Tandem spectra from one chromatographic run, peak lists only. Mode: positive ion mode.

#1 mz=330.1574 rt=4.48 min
major: 203.041; 202.044; 201.046; 168.982; 167.080; 166.076; 165.069 | minor: 193.078; 181.102; 169.065; 168.073; 165.113; 162.959; 147.125; 140.068; 139.061; 135.042; 119.924; 119.082; 97.928; 85.089; 59.997

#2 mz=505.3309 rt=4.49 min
major: 505.330; 503.318; 440.872; 431.783; 416.860; 415.856; 398.217; 389.142; 385.014; 358.990; 356.866; 352.017; 346.038; 341.241; 326.908; 285.126; 274.888; 271.870; 257.060; 229.949; 150.092; 101.043

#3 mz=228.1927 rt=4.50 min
major: 200.115; 187.135; 187.097; 172.073; 168.073; 166.957; 158.092; 156.969; 144.081; 143.071; 142.068; 131.075; 130.067; 120.002; 112.993; 107.083 | minor: 121.073

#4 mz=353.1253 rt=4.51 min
major: 351.215; 321.143; 309.155; 280.180; 280.045; 279.917; 266.128; 249.065; 248.070; 234.142; 222.875; 220.046; 219.118; 212.925; 207.107; 205.038; 202.113; 164.870; 147.077; 144.087; 131.981; 123.116

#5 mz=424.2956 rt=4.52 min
major: 411.157; 404.157; 364.209; 342.832; 316.159; 314.124; 311.276; 299.858; 292.915; 266.174; 250.175; 231.154; 220.082; 217.086; 208.108; 176.019; 174.086; 147.065; 121.085; 121.080; 121.070; 102.088

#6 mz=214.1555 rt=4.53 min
major: 210.108; 198.126; 184.110; 172.111; 171.101; 170.086; 159.107; 158.100; 157.080; 156.077; 155.072; 153.045; 150.822; 143.068; 138.953; 136.941; 122.951; 109.061; 83.020; 54.905; 53.989 | minor: 129.075

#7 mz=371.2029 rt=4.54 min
major: 336.862; 325.126; 316.945; 302.241; 268.863; 254.095; 246.899; 237.287; 233.975; 219.172; 216.029; 215.889; 209.125; 200.022; 199.068; 198.030; 173.045; 170.014; 146.115; 144.025; 102.092; 101.113

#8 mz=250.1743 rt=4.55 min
major: 248.243; 244.130; 243.772; 232.194; 231.933; 222.902; 198.908; 181.094; 178.904; 174.984; 149.097; 149.055; 148.948; 138.965; 135.104; 128.057; 121.067; 120.081; 96.009; 69.087 | minor: 133.067

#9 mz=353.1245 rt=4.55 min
major: 337.194; 295.158; 293.126; 287.132; 282.142; 282.039; 280.042; 279.175; 272.159; 266.108; 265.122; 258.170; 249.068; 248.071; 238.115; 230.889; 219.178; 216.084; 200.033; 133.982; 126.018; 125.982

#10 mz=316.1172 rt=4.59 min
major: 314.250; 314.198; 296.184; 260.056; 255.082; 251.913; 217.054; 198.090; 197.119; 189.081; 181.026; 171.030; 164.111; 163.111; 161.008; 160.113; 148.109; 136.117; 123.112; 119.092; 118.930; 109.096

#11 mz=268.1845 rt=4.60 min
major: 240.872; 210.117; 197.120; 196.104; 192.085; 184.103; 183.100; 182.090; 179.093; 171.095; 168.075; 167.006; 159.975; 130.069; 107.091; 83.867; 81.026; 45.027

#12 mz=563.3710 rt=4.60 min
major: 563.377; 443.429; 413.433; 391.907; 339.105; 335.213; 325.252; 298.976; 285.187; 266.164; 253.077; 245.843; 174.814; 167.024 | minor: 480.464; 464.509; 288.098; 265.152; 228.975; 226.045; 153.016; 147.988

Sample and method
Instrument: maXis
Dose: 10 µM
Run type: standard
Extract: methanol
Data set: NIH Pharmacologically Active Library
Accession: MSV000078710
